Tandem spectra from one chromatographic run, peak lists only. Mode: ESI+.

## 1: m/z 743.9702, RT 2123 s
m/z,Relative intensity
184.0780,425
185.1191,56
286.2910,1000
400.8521,47
414.7480,137
428.8920,57
429.7691,62
456.8120,113
471.6670,89
485.8240,53
498.8510,112
503.0660,47
513.4100,56
513.8750,226
540.9510,372
580.9820,57
622.7960,119
623.1931,100

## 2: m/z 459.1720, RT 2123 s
m/z,Relative intensity
72.9520,255
90.9931,276
149.0220,599
150.0190,281
159.0960,941
166.9940,570
168.1820,191
221.1650,408
222.1190,333
224.9880,1000
225.9921,403
238.9750,657
239.9810,568
298.8680,331
299.1950,313
299.9850,646
369.9890,193
383.3410,763

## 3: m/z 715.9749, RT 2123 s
m/z,Relative intensity
184.0041,199
358.8330,289
386.7030,757
401.4930,213
427.7371,372
428.8091,976
443.8410,352
470.7940,823
485.8260,294
495.6741,196
511.9400,186
512.9130,1000
516.9130,384
523.7531,193
544.8281,470
580.8900,680
594.0410,323
608.0240,521

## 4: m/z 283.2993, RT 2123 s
m/z,Relative intensity
54.9770,106
88.1100,374
142.0990,1000

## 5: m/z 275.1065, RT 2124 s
m/z,Relative intensity
57.0100,198
71.0180,104
85.1180,136
105.0201,1000
107.0850,111
109.0580,135
121.1370,124
123.1120,342
133.0560,95
135.1210,89
149.0390,136
151.0311,88
163.1541,100
165.1290,118
197.0740,661
201.0260,247
217.1810,111
257.1480,484

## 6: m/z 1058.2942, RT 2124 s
m/z,Relative intensity
167.1391,622
221.0731,629
226.0701,460
227.0050,358
238.9350,800
240.0921,513
286.9880,361
299.0710,758
300.0280,660
301.0420,1000
301.9831,372
354.9340,660
356.0020,641
356.9331,865
357.3161,426
359.0740,873
360.9080,484
361.2500,359

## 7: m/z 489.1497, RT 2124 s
m/z,Relative intensity
90.9960,224
105.0241,917
109.0151,85
119.0500,227
122.9420,760
177.2210,130
193.0040,84
197.1241,135
216.1551,122
325.7551,118
365.9480,104
377.1471,379
411.0851,951
418.8590,1000
429.1421,121
433.2100,224
445.7061,80
453.3011,81

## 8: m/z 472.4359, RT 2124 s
m/z,Relative intensity
70.9870,270
73.9590,604
87.9610,245
97.0711,205
102.1391,1000
121.0051,212
127.1500,331
133.0910,221
209.1880,250
231.0430,987
353.1460,206
356.7890,557
358.9281,403
360.8961,264
361.3420,208
406.1200,384
430.8800,446
446.0490,243

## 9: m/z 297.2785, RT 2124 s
m/z,Relative intensity
54.9740,197
56.9461,266
68.9981,150
71.0440,157
72.9910,264
81.0310,119
83.0611,110
85.0350,88
93.0040,111
97.0250,132
109.0870,85
111.0650,81
225.0701,276
225.9840,198
226.9790,1000
229.0160,164
281.0471,136
283.0370,201

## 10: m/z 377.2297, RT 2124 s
m/z,Relative intensity
56.8970,166
71.0630,139
83.9120,105
102.0840,838
105.0100,152
108.9051,93
121.0900,143
149.9791,121
169.0400,107
179.0660,176
184.8190,230
185.1560,105
259.2301,93
264.1300,107
266.0960,123
332.2501,130
336.1100,1000
360.0291,246

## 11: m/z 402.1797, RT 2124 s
m/z,Relative intensity
56.9571,395
122.9961,311
148.8710,1000
202.1550,285
209.1110,248
224.0680,537
225.1630,357
226.0091,296
226.9780,693
228.0370,523
241.0610,893
242.0880,358
297.1360,310
297.9870,479
298.2981,354
301.1371,270
302.0940,411
363.1051,353

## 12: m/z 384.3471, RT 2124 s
m/z,Relative intensity
56.9981,82
59.0840,97
69.0520,28
71.0420,28
81.0780,32
83.0580,26
85.0100,36
97.0400,26
102.0600,43
121.1301,32
123.0890,36
144.9841,29
184.0540,26
202.0850,29
326.9420,25
327.9840,151
338.2900,48
356.7500,1000

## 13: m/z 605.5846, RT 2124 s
m/z,Relative intensity
69.0270,36
70.9320,67
81.0890,51
83.0400,53
95.0750,65
109.1480,86
111.0911,34
121.1151,44
135.0360,53
224.9910,31
252.0660,38
264.3190,100
265.1980,125
282.3361,36
299.3330,766
346.3470,1000
570.6190,598
605.5881,519

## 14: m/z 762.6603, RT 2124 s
m/z,Relative intensity
184.0820,1000
185.0710,231
186.0690,102
463.5350,30
465.3760,52
491.5360,22
601.5730,24
762.6550,96

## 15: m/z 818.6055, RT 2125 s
m/z,Relative intensity
71.0450,35
86.0341,54
134.1160,30
147.0180,56
167.0251,23
184.0970,1000
184.9780,179
186.0711,91
204.7651,26
355.1470,23
368.0251,24
543.2070,28
603.7050,25
613.6030,57
619.0180,37
635.5430,168
759.5720,234
760.0281,30

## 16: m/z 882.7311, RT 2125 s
m/z,Relative intensity
81.9330,30
184.1340,1000
184.9720,27
201.1440,34
305.9710,368
306.9830,32
466.0720,29
477.9191,26
500.1260,26
526.4900,27
576.5380,29
605.7790,35
663.2060,31
699.5240,26
764.4440,28
782.5840,25
784.6791,45
821.5420,29

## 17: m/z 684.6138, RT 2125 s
m/z,Relative intensity
80.9930,110
182.9500,146
221.0011,111
238.8450,119
267.2260,133
358.9500,313
383.2170,107
411.4120,1000
439.4720,420
467.3571,373
495.4641,237
518.8290,196
523.3890,126
551.4080,281
551.8160,103
569.6871,217
666.7590,101
684.6071,913

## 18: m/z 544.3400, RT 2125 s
m/z,Relative intensity
74.1041,71
86.0940,48
95.0390,78
104.1400,522
118.0570,79
184.0910,1000
280.1570,48
283.9040,50
285.0431,68
293.8181,61
312.8941,48
355.3091,251
383.3490,102
400.1920,64
413.4170,52
481.2171,72
485.2401,81
527.3130,53

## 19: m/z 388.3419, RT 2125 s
m/z,Relative intensity
57.0080,165
71.0241,219
101.0990,206
111.1360,606
129.0020,1000
146.9160,670
150.0820,55
224.9881,68
225.9931,122
227.0060,113
227.7670,76
228.1650,54
229.8311,69
284.8070,88
285.1210,91
354.9710,65
370.3151,72
371.2241,57

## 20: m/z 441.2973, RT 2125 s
m/z,Relative intensity
56.9810,198
58.9530,350
85.1130,107
97.0121,193
99.0490,1000
99.9770,401
102.1001,313
116.9320,176
122.9900,117
127.0540,97
159.0130,187
217.0750,108
229.1870,94
271.2681,118
285.1601,127
326.1701,111
353.0230,288
382.2901,296

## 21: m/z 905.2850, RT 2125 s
m/z,Relative intensity
148.9620,494
167.0270,240
221.1281,736
222.0960,216
223.1910,98
225.0590,974
226.0690,253
226.9940,395
239.0361,1000
240.0090,314
241.0420,267
295.1520,112
297.0930,110
298.9920,621
300.0090,149
300.8800,123
301.1920,112
371.3720,94

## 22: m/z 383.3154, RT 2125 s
m/z,Relative intensity
54.9741,41
56.9390,142
67.0300,35
68.9880,36
71.0770,123
80.9480,85
85.0830,53
109.0890,57
123.0451,60
135.1480,46
155.0861,36
197.0091,118
213.0430,88
327.1230,1000
355.3410,40
355.7270,62
356.0370,48
365.1550,51

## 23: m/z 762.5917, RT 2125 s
m/z,Relative intensity
86.0840,30
184.0860,1000
185.0560,238
186.0780,86
463.3280,52
465.3661,51
491.5090,24
601.5311,23
762.5941,127

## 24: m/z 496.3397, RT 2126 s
m/z,Relative intensity
104.1040,703
184.0370,1000
257.9621,29
328.1070,49
383.0870,40
383.4180,22
384.2271,116
419.3650,33
439.2371,57
440.2510,346
478.3400,169
496.3330,614

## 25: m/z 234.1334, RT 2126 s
m/z,Relative intensity
55.0000,135
56.9211,195
71.0721,84
83.0470,135
88.9690,83
93.1100,57
101.0400,127
111.0440,580
121.9830,64
129.0790,78
146.9880,93
154.9650,834
173.0970,949
173.9620,114
177.8611,70
187.8791,56
198.9190,101
217.1351,1000

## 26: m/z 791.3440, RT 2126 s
m/z,Relative intensity
121.1191,22
125.1340,24
162.8750,23
184.0780,1000
185.0141,27
314.2430,155
315.3351,299
522.2590,22
651.5261,85
703.4291,21
733.6760,25
775.4271,159

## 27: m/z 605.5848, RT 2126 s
m/z,Relative intensity
69.0010,87
81.0780,81
97.0870,58
109.0680,62
123.0511,94
184.1961,64
264.2880,152
265.1601,95
266.0871,63
298.9030,105
299.3140,425
300.2840,385
340.2120,76
346.2360,479
347.2850,749
426.2131,59
571.5810,1000
588.5081,115

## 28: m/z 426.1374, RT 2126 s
m/z,Relative intensity
57.0150,59
83.9870,46
84.9401,42
86.1190,39
89.0420,42
101.0860,93
123.0450,68
228.9800,270
270.9350,274
282.0161,55
349.0390,70
355.7581,1000
357.1060,37
357.8590,50
372.3170,48
383.7951,145
384.1500,156
408.2610,45

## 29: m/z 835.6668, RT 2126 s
m/z,Relative intensity
86.0461,92
125.0900,23
146.9711,40
184.0251,1000
185.0250,158
652.6830,462
776.6470,271

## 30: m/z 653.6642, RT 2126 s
m/z,Relative intensity
119.0461,60
264.3110,108
265.3040,218
266.2950,199
267.2131,68
299.2210,73
340.3440,250
385.8360,80
400.7281,73
469.8750,115
484.8670,49
511.8960,156
526.7210,57
527.2120,92
554.0100,409
585.9661,144
617.6320,70
635.6810,1000

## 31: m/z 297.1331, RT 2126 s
m/z,Relative intensity
54.9671,157
56.9940,171
68.9611,232
72.9750,97
81.0130,162
83.0410,149
91.0360,347
93.1061,187
95.0140,131
97.0950,172
111.0171,99
121.1421,156
139.0850,136
225.0361,473
226.0540,159
227.0750,1000
229.0531,180
283.0490,255

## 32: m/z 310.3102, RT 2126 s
m/z,Relative intensity
57.0030,332
59.0170,573
59.9610,112
68.9520,137
71.0710,139
83.0250,165
84.9981,130
95.1280,101
97.0400,286
101.0061,652
107.1380,111
109.1160,159
121.0130,103
149.1600,192
250.0541,104
265.0710,124
275.1010,146
310.3140,1000

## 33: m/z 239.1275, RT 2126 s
m/z,Relative intensity
54.9310,56
56.9621,197
69.0700,49
73.0551,216
81.0280,61
89.0611,188
91.0120,250
95.0191,69
105.0500,137
109.0500,59
123.1001,92
133.0620,61
154.9870,46
161.0860,81
163.0560,45
164.9940,48
221.1080,573
239.1260,1000

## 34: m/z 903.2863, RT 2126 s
m/z,Relative intensity
90.9370,65
149.0130,327
167.0470,331
221.0721,532
225.0510,1000
226.9731,163
239.0031,951
280.8370,59
281.1960,71
285.3481,30
294.9100,47
295.2501,221
299.0920,660
313.1750,71
355.0580,51
355.4200,58
359.0180,55
369.2030,136

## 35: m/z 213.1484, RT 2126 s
m/z,Relative intensity
54.9600,716
56.9920,728
67.0220,203
69.0210,1000
81.0151,264
83.0891,415
95.0520,295
96.9910,418
99.0990,381
106.9911,233
111.0941,234
121.0690,404
125.0831,218
141.0711,360
156.9720,690
171.0080,308
185.1280,404
195.0431,348

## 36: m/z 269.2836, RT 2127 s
m/z,Relative intensity
54.9751,348
57.0540,178
68.9480,88
71.0290,54
81.0341,58
83.0871,81
95.0480,80
96.9930,57
98.9790,1000
109.0540,61
123.1220,46
125.0871,70
135.1310,43
184.9421,36
195.0910,63
208.9340,45
213.1971,70
227.1031,40

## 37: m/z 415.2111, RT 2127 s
m/z,Relative intensity
71.0130,27
73.0490,42
74.0410,27
81.0880,20
90.9801,21
102.0861,29
111.0671,35
119.0930,1000
120.0451,666
123.1240,22
129.1351,48
135.0981,23
150.9780,35
152.1220,21
202.0940,53
215.9790,27
344.9910,42
345.8531,113

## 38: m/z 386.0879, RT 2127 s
m/z,Relative intensity
73.0371,215
74.0420,156
91.0540,139
148.9521,191
149.9850,98
167.0460,169
167.9350,121
221.1710,185
222.0641,342
225.0400,619
226.0670,802
226.9550,109
239.0500,270
240.0140,450
295.9690,122
300.0670,233
327.1160,69
357.7111,1000

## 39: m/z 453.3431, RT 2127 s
m/z,Relative intensity
56.9430,316
70.9440,318
84.9811,264
94.9810,216
109.1421,194
187.2351,167
201.0480,201
209.2030,385
210.1090,613
226.0540,196
229.2040,522
257.1580,587
336.1930,178
355.6641,176
397.1630,188
417.3771,223
435.2400,1000
436.3491,172

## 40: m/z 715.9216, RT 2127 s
m/z,Relative intensity
356.9471,182
384.7670,776
400.8740,150
425.7010,205
426.7881,1000
441.7401,284
468.8411,745
472.6890,146
483.7801,339
510.9391,918
514.8051,345
515.8710,164
536.8281,189
542.9160,363
564.7200,142
578.9510,545
591.9060,202
606.0080,569

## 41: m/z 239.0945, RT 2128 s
m/z,Relative intensity
44.9680,207
57.0010,300
69.0700,191
72.0660,200
73.0640,373
73.9810,337
81.0900,186
88.9410,323
91.0560,235
93.0481,203
97.0630,469
142.0790,241
158.1481,341
164.0510,192
194.1170,203
195.0620,198
221.8290,458
222.1681,1000

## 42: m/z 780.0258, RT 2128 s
m/z,Relative intensity
86.0750,148
146.8750,336
184.1281,724
329.3040,129
403.7511,113
444.8840,149
513.5190,155
514.7750,291
517.7400,112
518.7341,250
546.9430,192
575.4270,159
597.5040,1000
614.7451,131
678.5201,178
719.9140,200
721.5450,574
736.2430,116

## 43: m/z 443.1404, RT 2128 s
m/z,Relative intensity
56.9731,62
71.0281,111
121.0930,45
139.1190,135
185.1010,273
203.1241,1000
239.0340,26
240.1051,22
315.2040,25

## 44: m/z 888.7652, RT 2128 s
m/z,Relative intensity
81.0580,164
82.8921,86
107.0340,131
133.1330,96
184.0710,1000
185.0570,127
241.0710,85
253.1600,130
279.3101,88
575.5261,141
589.4890,621
591.4730,767
601.5090,596
615.4711,196
617.7841,83
620.5551,85
628.6931,180
672.4631,88

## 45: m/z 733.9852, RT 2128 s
m/z,Relative intensity
99.1080,75
121.0550,175
184.0530,1000
243.9501,70
427.0010,133
441.7210,131
465.5630,99
483.7691,74
499.3390,79
507.7501,138
510.9240,229
526.7410,107
542.8791,167
550.2700,68
606.7210,132
623.0411,77
637.6821,97
716.0940,90

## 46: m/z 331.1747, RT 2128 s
m/z,Relative intensity
54.9270,49
56.9020,135
71.0710,95
81.0050,74
85.0441,59
91.0430,73
95.0650,57
99.0891,1000
108.0280,132
109.0370,51
117.1490,46
123.1340,50
149.0171,62
176.9891,90
215.2130,59
228.9101,202
271.0691,218
313.2420,96

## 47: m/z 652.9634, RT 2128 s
m/z,Relative intensity
264.3271,200
265.2640,228
284.2670,112
298.3130,73
356.7401,151
368.4110,125
384.6930,348
399.7180,153
401.0061,49
426.8410,404
468.8951,516
483.8500,225
510.8770,666
525.9120,448
553.0081,1000
557.9310,72
584.9070,204
634.7271,911

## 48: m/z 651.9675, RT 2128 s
m/z,Relative intensity
252.2630,77
264.2310,1000
265.2961,624
282.2730,129
283.2110,93
356.0570,49
383.7711,117
425.8871,167
440.8051,101
467.8751,152
482.9180,93
509.9690,212
524.8381,159
551.9310,322
552.3821,94
583.8901,109
615.7170,77
633.6511,242

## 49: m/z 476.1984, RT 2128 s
m/z,Relative intensity
72.9480,254
87.9490,266
123.1190,357
142.1640,1000
149.0420,407
168.0501,233
222.1620,357
223.0871,409
225.1781,241
225.9610,355
226.9300,437
239.9601,530
241.0930,681
298.1310,420
300.8720,322
302.0190,265
372.0190,944
372.3891,230

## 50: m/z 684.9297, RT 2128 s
m/z,Relative intensity
220.9100,154
238.8800,161
355.1530,463
358.9720,562
359.2990,155
360.0110,994
383.1911,351
411.4070,1000
418.6871,166
429.1210,429
430.1170,426
439.4141,344
467.1720,196
510.9620,174
551.5010,173
553.0040,206
579.5500,300
620.9401,151

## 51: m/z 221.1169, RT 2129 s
m/z,Relative intensity
56.9480,91
73.0431,891
74.0730,456
87.0331,100
88.1040,66
91.0370,1000
92.0581,624
94.9790,68
133.9510,42
137.1750,56
138.0170,66
161.9930,129
166.1151,97
179.0201,39
180.0820,130
194.0720,61
204.1260,101
208.0090,70

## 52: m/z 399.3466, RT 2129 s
m/z,Relative intensity
56.9470,615
71.0741,230
85.0500,258
88.1220,499
101.0470,337
111.0900,399
129.0440,296
147.1330,342
199.0211,246
220.9800,296
239.0730,404
249.0910,917
267.1620,920
277.1511,863
295.0901,540
356.8470,713
358.7700,802
372.7090,1000

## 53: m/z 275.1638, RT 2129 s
m/z,Relative intensity
56.9170,173
69.0451,97
93.0090,74
95.1331,108
105.0511,1000
109.0720,106
111.0931,110
123.1180,218
135.0631,91
149.1180,179
151.1011,88
163.0070,91
165.0110,105
191.1491,94
197.0291,559
201.2050,88
217.2111,77
257.1390,276

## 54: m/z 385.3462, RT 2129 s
m/z,Relative intensity
91.0510,142
97.0841,21
99.0001,59
102.0850,39
148.9910,201
167.0650,141
184.1250,21
221.0800,445
225.0161,1000
226.9931,126
239.0891,441
285.0161,28
295.0990,134
298.9570,255
313.0990,54
367.2851,49

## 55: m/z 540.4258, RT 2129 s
m/z,Relative intensity
81.1100,149
84.9881,77
89.0690,77
95.0040,82
102.0130,126
123.0340,277
133.1690,195
211.2150,73
221.1141,67
283.3441,112
284.3150,87
299.0891,58
300.9130,82
340.3090,1000
403.3181,65
469.3881,79
487.4160,83
523.4841,58

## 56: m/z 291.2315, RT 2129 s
m/z,Relative intensity
56.9520,501
58.9500,154
85.0570,130
95.0970,194
97.0970,131
105.0750,363
107.1281,141
109.0731,211
121.0780,1000
123.0260,330
133.0460,137
135.0730,152
165.0070,147
197.0321,651
199.1081,130
212.8540,154
255.2601,168
273.1110,307

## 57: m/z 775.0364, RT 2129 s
m/z,Relative intensity
184.1131,226
314.3090,1000
316.0231,71
382.7601,66
383.9170,75
398.7350,68
425.8670,267
440.8541,88
467.8711,130
482.9160,79
509.8781,299
513.7770,168
524.8970,57
541.8460,100
577.9150,118
590.9570,113
604.8420,103
714.9661,140

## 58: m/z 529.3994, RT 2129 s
m/z,Relative intensity
86.0980,44
103.0860,30
104.0861,704
184.0310,1000
511.3930,180
529.4060,720

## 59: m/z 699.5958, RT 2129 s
m/z,Relative intensity
70.9720,254
72.9430,166
83.1100,112
85.1021,269
97.0810,86
105.0061,1000
149.0031,172
167.0270,127
221.1861,144
225.0600,259
225.8741,100
239.1021,303
240.0860,90
295.2630,160
296.0710,157
299.0020,178
299.9670,143
429.1660,288

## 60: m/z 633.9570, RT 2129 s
m/z,Relative intensity
252.2460,106
253.2670,81
264.2371,1000
265.1700,845
282.2770,186
283.2820,120
355.8051,92
383.6530,113
384.7180,73
425.8311,182
426.7460,79
440.7290,67
467.8791,176
483.1000,57
509.9301,182
524.8740,99
551.9680,183
615.7180,67

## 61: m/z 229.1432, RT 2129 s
m/z,Relative intensity
54.9770,170
56.9260,151
68.9620,234
71.0470,48
83.0620,126
88.0970,88
95.0440,123
100.0670,1000
105.0011,78
108.0630,199
111.0410,49
114.0841,156
115.0551,124
121.0810,50
123.1160,62
145.0700,50
150.9740,124
211.1750,58

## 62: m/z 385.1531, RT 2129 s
m/z,Relative intensity
73.0371,278
91.0390,306
149.0090,273
166.9530,302
220.9900,309
223.0620,403
225.0310,711
226.0140,439
227.0040,1000
228.9480,206
239.0720,386
239.9371,131
240.2740,136
241.0390,429
296.9790,173
299.0550,152
301.1440,201
358.9970,127

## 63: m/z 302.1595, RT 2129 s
m/z,Relative intensity
57.0270,122
66.8830,48
81.0500,46
85.0470,131
95.1270,85
98.9731,1000
102.1181,166
105.0670,89
109.0230,75
112.9960,67
117.0401,72
141.0430,76
151.0480,53
163.0850,77
202.2400,56
213.0270,221
284.0540,75
302.1610,623

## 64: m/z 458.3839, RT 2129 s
m/z,Relative intensity
70.8790,84
74.1030,136
87.9780,111
102.0151,327
109.0871,187
153.0131,229
181.0380,564
185.1490,112
198.9841,348
203.1110,673
205.1201,96
273.2320,75
308.3460,1000
387.1060,133
396.3910,111
402.1090,214
440.1620,83
441.0470,82

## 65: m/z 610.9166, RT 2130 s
m/z,Relative intensity
221.1540,114
239.1050,115
240.1421,98
285.0041,230
285.9330,168
299.0710,217
300.2151,123
355.0520,638
356.0260,1000
384.6910,298
399.8710,150
420.7090,92
426.7550,108
441.8250,299
468.8491,235
510.9170,360
527.3491,100
542.8901,113

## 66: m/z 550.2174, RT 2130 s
m/z,Relative intensity
221.1400,75
222.0600,48
223.1171,59
226.1140,52
227.0560,45
239.1110,81
240.0660,64
241.1180,65
242.0670,54
356.8810,324
372.0480,40
383.9240,39
384.8020,1000
426.8701,585
441.1000,41
468.9030,439
497.3090,63
510.8750,122

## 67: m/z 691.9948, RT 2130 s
m/z,Relative intensity
279.1560,229
381.8020,284
382.7420,321
424.8420,178
465.7760,384
466.1950,170
480.7250,195
507.7861,399
508.2791,311
508.8570,252
511.8220,172
522.9150,746
524.0311,249
550.0560,1000
555.0190,269
581.9360,241
631.6780,353
632.0471,667

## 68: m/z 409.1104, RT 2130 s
m/z,Relative intensity
55.0191,140
56.9540,201
71.0080,261
81.0600,162
82.9500,292
96.9960,343
100.9331,143
109.0130,338
125.0050,200
130.9110,146
135.0821,201
149.0591,121
202.0041,126
228.9880,1000
271.0190,667
349.0820,211
352.9810,230
391.4241,318

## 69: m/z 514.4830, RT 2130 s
m/z,Relative intensity
74.0610,81
88.0810,1000
88.9731,41
100.0660,166
119.0641,82
256.0881,44
337.3051,56
356.6950,389
370.4280,45
384.6901,536
385.1851,84
399.4411,57
426.6710,95
427.0081,51
440.7380,53
443.2490,58
457.4300,70
461.4580,51

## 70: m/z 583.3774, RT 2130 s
m/z,Relative intensity
102.0950,479
123.0720,516
202.2170,289
203.0161,212
216.1120,1000
334.8851,625
365.2541,259
366.8350,255
375.8260,487
392.0840,202
424.7501,221
471.6920,199
476.4301,507
512.4920,221
527.1990,219
527.5291,186
533.3180,698
565.1381,260

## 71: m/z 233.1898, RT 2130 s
m/z,Relative intensity
57.0321,1000
58.9270,340
69.0571,319
92.9330,312
94.9211,366
105.1050,268
107.0701,288
121.1490,275
130.9471,285
133.1791,265
135.1701,300
145.0611,287
159.0980,505
163.0060,440
177.0150,803
190.9490,464
205.1020,426
215.2280,520

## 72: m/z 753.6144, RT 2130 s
m/z,Relative intensity
86.1141,31
184.1250,1000
185.0011,280
186.0730,114
570.6221,80

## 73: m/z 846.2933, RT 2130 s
m/z,Relative intensity
148.9880,365
167.0530,234
184.0701,307
184.9840,69
220.7531,59
221.1221,1000
224.9860,852
227.0930,155
239.0580,815
280.9800,143
295.1480,629
298.6971,59
299.0651,516
355.0800,81
369.0000,305
511.2400,62
641.6310,69
787.5330,145

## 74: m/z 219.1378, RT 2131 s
m/z,Relative intensity
44.9050,86
55.0100,183
55.9160,46
58.9320,59
82.9891,93
84.1000,125
100.0130,1000
100.9630,74
102.0150,40
111.0370,210
111.9781,167
127.9721,41
128.9850,93
134.0470,37
154.9880,89
155.9930,298
173.0450,44
174.0620,202

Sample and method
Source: Homo sapiens
Mass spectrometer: Orbitrap Eclipse
Preparation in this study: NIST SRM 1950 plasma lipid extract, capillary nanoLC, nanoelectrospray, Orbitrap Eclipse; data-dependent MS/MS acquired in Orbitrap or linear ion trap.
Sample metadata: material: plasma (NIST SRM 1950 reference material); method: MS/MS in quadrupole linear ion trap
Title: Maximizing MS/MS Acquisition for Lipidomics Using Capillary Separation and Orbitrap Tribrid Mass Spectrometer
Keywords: lipidomics, nanoLC, tribrid instrument
